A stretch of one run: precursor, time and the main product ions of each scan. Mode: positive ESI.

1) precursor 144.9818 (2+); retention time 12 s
strong (>30%): 62.9297 121.9663
medium (5-30%): 52.5372 54.0343 58.8044 59.8789 60.7067 61.6269 62.6918 63.6716 69.8755 84.4336 96.9685 100.6224 115.5073 117.3465 144.9817 148.3743 155.5622

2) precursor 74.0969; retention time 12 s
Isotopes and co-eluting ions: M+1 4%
strong (>30%): 74.0970
weak (<5%): 53.2113 56.0504 57.0454 57.0705 57.2226 58.8321 61.2308 61.9110 62.0333 62.2969 62.5695 62.8408 63.0471 69.8760

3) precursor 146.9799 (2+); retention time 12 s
strong (>30%): 64.9280 123.9648
medium (5-30%): 56.1686 59.8074 60.3193 60.5777 61.4948 61.7645 61.8948 62.0329 64.5179 66.5585 69.8775 77.8981 78.3373 78.3419 84.4329 86.5979 88.4370 100.6233 115.5135 146.9807

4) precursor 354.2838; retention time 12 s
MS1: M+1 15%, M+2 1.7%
strong (>30%): 60.0606 60.9676 62.0303 62.0336 62.9114 112.8608 117.1545

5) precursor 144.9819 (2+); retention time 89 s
strong (>30%): 62.9298 121.9663
medium (5-30%): 58.5558 59.0512 59.4280 60.0613 60.8372 60.9700 62.0326 62.8420 65.2348 65.5268 65.6387 69.8760 78.3363 81.1182 84.4354 88.4377 96.9715 144.9828

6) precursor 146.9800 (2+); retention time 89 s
strong (>30%): 62.0350 64.9280 69.0341 78.3374 100.6232 123.9645
medium (5-30%): 51.4039 56.9867 59.4274 60.4491 60.8368 61.2306 62.7048 63.1155 63.5326 64.8028 67.9226 69.8760 84.4369 88.4339 98.1595 100.6155

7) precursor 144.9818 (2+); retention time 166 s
strong (>30%): 62.9297 121.9664
medium (5-30%): 57.0193 58.6796 59.0533 60.4497 60.8383 61.1003 62.0341 62.1630 67.9225 78.3354 78.3397 84.4355 85.5035 88.4386 95.6753 121.5882 133.9633 144.9821 148.9458 150.4592

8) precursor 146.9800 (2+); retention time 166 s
strong (>30%): 64.9279 69.0344 123.9645
medium (5-30%): 56.6344 57.2703 59.4280 59.9364 60.8375 62.0304 62.0336 62.7039 67.0083 69.8516 69.8778 78.3372 78.3418 84.4321 88.4366 93.8971 96.4469 100.6230 115.5112

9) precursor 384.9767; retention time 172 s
strong (>30%): 210.9883 211.0135 384.9736
medium (5-30%): 61.0345 61.9097 62.0317 64.0923 87.9378 128.0523 133.9704 302.9790

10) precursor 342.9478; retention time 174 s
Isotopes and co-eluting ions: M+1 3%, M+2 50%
strong (>30%): 88.0220 128.0530 211.0984 342.9482
medium (5-30%): 57.9444 59.0523 60.9678 69.0706 71.9910 72.9987 84.0816 117.9582 201.9406 205.0865 211.1236 265.1820 275.0485 302.9323

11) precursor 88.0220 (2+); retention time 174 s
strong (>30%): 72.9986 88.0220
medium (5-30%): 56.0501 71.9908
weak (<5%): 61.0113

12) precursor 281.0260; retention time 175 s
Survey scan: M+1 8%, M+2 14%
strong (>30%): 62.0314 128.0526 212.0966 212.1214
medium (5-30%): 60.9041 60.9689 87.0455 89.0880 133.9672 160.0248

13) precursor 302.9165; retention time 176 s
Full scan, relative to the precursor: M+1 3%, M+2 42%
strong (>30%): 88.0221
medium (5-30%): 72.9986 201.9420 213.8369
weak (<5%): 56.0501 64.0918 213.8617

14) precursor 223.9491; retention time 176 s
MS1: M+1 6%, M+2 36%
strong (>30%): 88.0221 200.9337
medium (5-30%): 182.9238 215.2435 223.9499
weak (<5%): 58.9281 59.9343 62.0323 62.9298 64.0907 72.9987

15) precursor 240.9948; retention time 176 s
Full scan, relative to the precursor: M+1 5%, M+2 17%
strong (>30%): 88.0221 119.9939
medium (5-30%): 60.0621 60.9670 61.8951 62.0331 133.9597 217.0934

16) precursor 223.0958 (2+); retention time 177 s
strong (>30%): 60.8371 65.5263 69.8773 72.7856 84.4319 88.4383 149.0234 215.7045 225.0425
medium (5-30%): 52.8527 56.6573 59.9353 60.7075 62.2980 74.7038 76.5373 116.6080 129.9182 132.7491

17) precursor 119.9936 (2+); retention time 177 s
strong (>30%): 76.0222 88.0221 119.9938
medium (5-30%): 56.0502 62.0311 84.4336
weak (<5%): 54.0334 58.6799 59.8077 61.2318 61.9110 64.0917 64.6590 66.2615 69.8793 72.9989 78.3403 88.4372 100.6254 115.4609 115.5101 137.0072

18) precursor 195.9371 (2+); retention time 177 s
strong (>30%): 119.9939
medium (5-30%): 56.9599 60.7062 61.7589 62.0306 62.2984 64.5181 76.0222 78.3397 84.4304 88.0219 88.4372 100.6204 111.5564 133.9658 151.9653 157.2217 214.7745
weak (<5%): 60.6425 64.8028 158.7395 195.9371

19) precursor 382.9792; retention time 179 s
strong (>30%): 212.0878
medium (5-30%): 61.8930 61.8961 61.9116 62.0337 62.0441 84.0814 128.0532 212.0629 216.0916 216.8667 236.9669 382.9827

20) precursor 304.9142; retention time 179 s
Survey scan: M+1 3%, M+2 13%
strong (>30%): 88.0221 304.9149
medium (5-30%): 62.0332 72.9987 90.0178 203.9387 218.1239
weak (<5%): 56.0501 64.0921 68.0764 71.9910

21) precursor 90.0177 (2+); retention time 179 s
strong (>30%): 74.9945 90.0179
medium (5-30%): 56.0502 63.0072 73.9866
weak (<5%): 51.0770 60.0639 61.2311 62.0300 62.0332 62.1635 62.4333 62.7147 66.4094 66.8585 69.8741 78.3380 84.4327 86.6000 87.2681 88.4329 88.4386

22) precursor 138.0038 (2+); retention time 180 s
strong (>30%): 88.0221
medium (5-30%): 59.9144 62.0331 62.7055 63.7412 63.8103 69.8775 72.9986 78.3413 82.8498 84.4330 87.9426 88.4358 94.6526 98.1777 108.3476 123.1082 129.4566 154.2127

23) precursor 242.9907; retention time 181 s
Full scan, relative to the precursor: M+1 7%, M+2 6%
strong (>30%): 58.0677 58.9273 61.9100 62.9799 64.0928 133.9646 218.2361

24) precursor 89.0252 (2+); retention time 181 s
strong (>30%): 74.0019 89.0257
medium (5-30%): 57.0535 58.3110 59.9355 60.7080 61.2304 61.6278 62.0333 63.6707 63.8113 64.5185 69.8506 69.8750 72.9946 72.9987 73.9981 78.3368 84.4337 100.6229
weak (<5%): 63.3931 94.8786

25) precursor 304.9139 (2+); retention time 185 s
strong (>30%): 88.0221 304.9144
medium (5-30%): 58.3101 60.7073 60.8370 61.6266 62.0339 72.9986 78.3370 90.0181 133.9621 157.2243 203.9382 212.0700
weak (<5%): 56.0502 58.6808 62.7141 84.4359 88.4367 93.1506 97.8326 113.2626

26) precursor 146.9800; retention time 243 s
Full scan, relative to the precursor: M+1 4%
strong (>30%): 62.0332 64.9279 69.0341 123.9644
medium (5-30%): 60.0634 60.9688 64.9454 145.1057

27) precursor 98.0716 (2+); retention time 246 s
strong (>30%): 60.4471 62.0302 62.0337 63.1160 63.3920 64.5077 64.8022 66.2822 67.3107 69.8756 78.3369 79.5334 84.4362 84.6472 88.4392 92.6589 96.4475 98.0714 100.6225

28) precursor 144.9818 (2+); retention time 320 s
strong (>30%): 62.9297 121.9663
medium (5-30%): 59.3020 60.5772 60.7069 60.9679 61.6843 61.7610 61.8933 61.9089 62.0321 62.1621 65.8189 67.6169 69.8780 78.3366 84.4313 100.6212 133.9651 144.9814 152.7964 160.7791

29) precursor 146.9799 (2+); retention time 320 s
strong (>30%): 64.9278 69.0342 84.4324 123.9642
medium (5-30%): 52.0189 59.9351 60.7050 61.9080 62.0320 62.8417 63.6710 63.8122 69.8762 78.3375 79.0483 88.4345 100.6233 136.2514

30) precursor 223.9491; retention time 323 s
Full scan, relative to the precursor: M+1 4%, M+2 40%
strong (>30%): 88.0221 200.9337
medium (5-30%): 62.0315 133.9630 213.8338 223.9501
weak (<5%): 55.0135 63.9495 65.8907

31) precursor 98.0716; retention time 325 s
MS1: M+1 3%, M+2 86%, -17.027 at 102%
strong (>30%): 56.9285 60.9682 61.8951 62.0333 62.9787

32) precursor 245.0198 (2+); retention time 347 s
strong (>30%): 88.0220 119.9939
medium (5-30%): 59.4281 60.1264 60.4479 60.7072 60.8383 61.7609 62.0311 62.4346 62.7147 69.8737 73.8198 76.0223 78.3370 84.4317 88.4370 133.9603 157.2216 213.2592 213.2842 261.1348

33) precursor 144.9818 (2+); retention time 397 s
strong (>30%): 62.9297 121.9663
medium (5-30%): 55.3681 55.3836 57.7038 59.6809 60.4472 61.4940 62.0331 62.2980 62.8428 65.0421 68.3862 69.8740 78.3060 78.3369 81.1177 84.4305 88.4356 126.6705 133.9602 144.9825

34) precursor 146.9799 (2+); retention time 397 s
strong (>30%): 64.9278 69.0341 123.9645
medium (5-30%): 58.3102 60.9678 62.0339 64.0918 64.8040 65.5257 78.3089 78.3371 78.3415 84.4338 88.4383 108.7007 117.6212 121.3349 133.9643

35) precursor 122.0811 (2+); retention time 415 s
strong (>30%): 56.0503 56.0533 57.0341 59.1771 59.3024 60.4471 60.7074 62.1635 62.6933 62.7160 62.8409 63.2540 64.5176 69.8774 70.2903 77.8110 78.3395 84.4329 88.1724 104.0709 122.0816

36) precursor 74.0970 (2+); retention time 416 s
strong (>30%): 74.0970
medium (5-30%): 53.2814 56.0504 59.4277 59.7252 60.4473 60.5761 61.7609 62.0322 62.1622 63.1153 64.8035 65.9646 69.8510 69.8754 78.3391 82.1293 84.0045 84.4298 88.4013 88.4394 90.2708

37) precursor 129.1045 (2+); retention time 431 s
strong (>30%): 111.0814 129.1048
medium (5-30%): 57.0528 98.0783 100.0936 101.0695
weak (<5%): 50.9055 56.1693 61.0993 61.2314 62.7043 64.0915 69.8764 78.3376 84.4330 88.4345 93.2742 100.6234 115.5077 120.3414 144.2565 145.0612

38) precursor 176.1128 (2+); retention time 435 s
strong (>30%): 129.1047
medium (5-30%): 111.0813
weak (<5%): 85.0748 98.0782 100.0936 101.0696 140.0794 176.1138

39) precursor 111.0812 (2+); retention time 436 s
strong (>30%): 101.0700 111.0814
medium (5-30%): 57.0527 60.4482 60.5789 60.7080 60.9668 61.0998 61.6271 62.0292 62.7734 63.6724 64.2349 64.5168 67.0083 72.9542 78.3373 82.7465 84.4324 88.4381 93.6492 115.5098

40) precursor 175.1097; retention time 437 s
strong (>30%): 128.1011
medium (5-30%): 62.0314 64.9481 110.0781 114.9106 121.0018 133.9610 139.0763

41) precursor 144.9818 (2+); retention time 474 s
strong (>30%): 62.9297 121.9663
medium (5-30%): 54.1567 56.4014 56.9876 57.8241 60.3200 60.4472 60.6429 60.9670 61.4941 61.8954 66.2597 67.6164 68.2136 78.3397 83.7923 84.4299 88.4357

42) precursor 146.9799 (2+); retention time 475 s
strong (>30%): 64.9280 69.0340 123.9648
medium (5-30%): 53.0193 60.4466 60.4493 61.6277 62.0292 62.0324 62.6916 64.6585 64.8041 79.5325 83.7936 84.4336 90.1813 90.7247 92.6605 104.4385 115.5115 126.6321 161.7910

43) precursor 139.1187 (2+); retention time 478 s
strong (>30%): 92.1107
medium (5-30%): 58.0666 59.3020 61.8948 62.0279 63.5548 69.8735 78.3358 83.1650 83.1712 84.4295 90.2565 94.3990 100.6180 129.1189

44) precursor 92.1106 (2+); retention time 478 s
strong (>30%): 56.0130 60.7070 62.1627 62.8430 66.8580 78.3352 88.4348 92.1105
medium (5-30%): 59.5525 59.6819 60.4472 61.2314 61.3608 61.3640 61.7621 62.0295 62.2968 62.8397 68.9236 69.8757 84.4330 87.0472

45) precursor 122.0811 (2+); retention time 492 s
strong (>30%): 56.0503 57.0341 61.2299 62.0316 69.8757 75.0757 78.3331 78.3379 84.4295 87.0469 100.6188 122.0813
medium (5-30%): 54.5685 61.2965 61.7604 62.7064 63.2555 66.5589 66.8574 81.4269 82.9550 86.8204

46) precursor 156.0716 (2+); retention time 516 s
strong (>30%): 60.0573 63.0181 109.0636
medium (5-30%): 77.0281 107.0659 138.0486 156.0718
weak (<5%): 60.3181 62.0308 62.6912 63.2548 64.0925 78.0679 78.3354 81.5208 83.1528 84.4300 88.3994 88.4344 91.0401 100.6195

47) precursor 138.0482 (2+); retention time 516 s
strong (>30%): 63.0180 91.0403
medium (5-30%): 57.0528 58.9275 60.7080 61.0025 62.5674 62.5706 65.1661 69.8768 78.3357 78.3400 82.7440 83.3700 84.4293 87.2684 87.7178 88.4346 89.0423 108.0112 115.5081 138.0482

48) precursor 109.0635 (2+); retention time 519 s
strong (>30%): 60.0573 63.0180
medium (5-30%): 61.6271
weak (<5%): 59.9351 60.4462 60.7084 60.9688 61.9079 62.7058 62.7145 67.2353 69.8758 69.8798 73.5071 77.0605 78.3423 81.5174 84.4319 88.4011 88.4403 98.0275 115.5102

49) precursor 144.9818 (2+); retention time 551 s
strong (>30%): 62.9297 121.9664
medium (5-30%): 58.1685 59.1757 59.9333 60.4488 61.0999 61.8957 62.0294 63.2554 63.8114 64.0915 65.2362 69.8519 78.3403 84.4289 88.4371 95.3986 115.5102 124.4844 131.9595 157.2255

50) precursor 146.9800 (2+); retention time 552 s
strong (>30%): 64.9278 69.0343 123.9643
medium (5-30%): 54.6952 58.2499 58.3112 58.3563 59.6810 59.9354 60.4477 60.9678 61.6267 61.9065 62.0295 64.2338 78.3347 84.6573 86.5225 88.4337 122.2380 148.6141 165.0215

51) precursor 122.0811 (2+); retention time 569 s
strong (>30%): 56.0504 57.0342 61.2301 61.9066 62.0313 78.3384 84.4311 100.6262 104.0709
medium (5-30%): 52.8521 55.9158 60.4481 62.2963 62.4328 62.6931 63.9516 64.0909 69.8521 69.8782 88.4390 124.0398 136.9803

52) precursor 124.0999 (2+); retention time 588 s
strong (>30%): 59.0683 77.0918
weak (<5%): 51.7113 53.3577 58.8034 59.4280 60.0612 60.4482 61.0651 62.0329 63.5333 64.3750 65.2353 70.6290 78.3086 78.3368 78.3412 82.5407 88.4389 100.6240 100.9864 133.9625

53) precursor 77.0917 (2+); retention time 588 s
strong (>30%): 59.0683 77.0919
medium (5-30%): 61.0651
weak (<5%): 57.0527 60.0573

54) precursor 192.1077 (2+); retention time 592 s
strong (>30%): 98.0782 130.0676 145.0995 174.0848
medium (5-30%): 84.4310 101.0698 127.0760 156.0743 192.1079 214.4237
weak (<5%): 57.0527 61.2306 62.0311 62.4339 63.5317 69.0715 70.0561 78.3390 100.6236 108.0804 111.0643 114.0723

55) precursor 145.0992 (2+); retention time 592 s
strong (>30%): 62.9297 98.0782 121.9661 145.0992
medium (5-30%): 56.2851 56.9884 60.8384 61.8948 62.0318 62.1629 62.5689 62.9792 63.1161 78.3384 84.4277 84.4326 87.9442 88.4350 114.0726 127.0757 133.9651 157.2175

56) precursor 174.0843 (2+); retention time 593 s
strong (>30%): 101.0697 127.0758 130.0676
medium (5-30%): 57.0527 59.9353 59.9521 60.8375 60.9681 61.6277 62.0289 64.5182 69.8747 78.3378 84.4308 88.4372 96.4492 98.0782 111.0652 156.0737 157.2152 174.0848 187.1009

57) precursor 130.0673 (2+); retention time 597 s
strong (>30%): 101.0697
medium (5-30%): 50.0826 57.0527 58.3116 62.0316 62.0350 62.4316 62.7135 67.0524 69.8744 78.3358 80.1202 100.6208 115.5063 130.0683

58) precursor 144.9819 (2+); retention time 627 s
strong (>30%): 62.9298 121.9665
medium (5-30%): 56.6674 58.8373 58.9270 61.0998 61.4943 61.8949 62.2139 62.2978 63.8112 64.0925 68.6292 78.3077 78.3366 84.4287 88.4394 149.1666 157.2205

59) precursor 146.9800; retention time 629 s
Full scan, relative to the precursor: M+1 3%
strong (>30%): 62.0293 64.9278 69.0339 123.9645
medium (5-30%): 64.9461 74.0914 133.9602

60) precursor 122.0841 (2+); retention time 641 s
strong (>30%): 75.0762
medium (5-30%): 122.0846

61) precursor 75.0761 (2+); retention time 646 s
strong (>30%): 75.0762
weak (<5%): 73.0606

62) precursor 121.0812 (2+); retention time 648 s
strong (>30%): 74.0728
medium (5-30%): 60.7077 74.0791 75.0762 84.4313 121.0811
weak (<5%): 56.7525 60.8382 60.8836 62.0309 62.2982 62.6918 63.3931 68.0011 69.8745 78.3384 82.5406 88.3996 88.4383 94.9344 100.6179 133.9621

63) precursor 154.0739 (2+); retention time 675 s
strong (>30%): 89.0554
medium (5-30%): 60.0573 63.2549 69.8744 78.3397 107.0656 136.0636
weak (<5%): 60.7084 61.3618 61.6282 62.0304 63.1144 63.1861 63.3940 84.4308 88.4362 100.6178 110.2628 129.3988 132.2145 133.9696 154.0735

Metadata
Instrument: Thermo Q Exactive Orbitrap
Preparation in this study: Retinas extracted in 80% methanol with isotope-labelled amino acid standards, bead homogenized, dried, reconstituted in water. Z-HILIC/pHILIC column, pH 9 gradient, Q Exactive Orbitrap with polarity switching.
Run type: standard
Material: internal standard mix
Run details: chromatography: HILIC; SeQuant ZIC-pHILIC (150 x 2.1mm, 5um); sample source: Internal Std
Data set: Exogenous L-serine supply protects against retinopathy of prematurity in a murine model
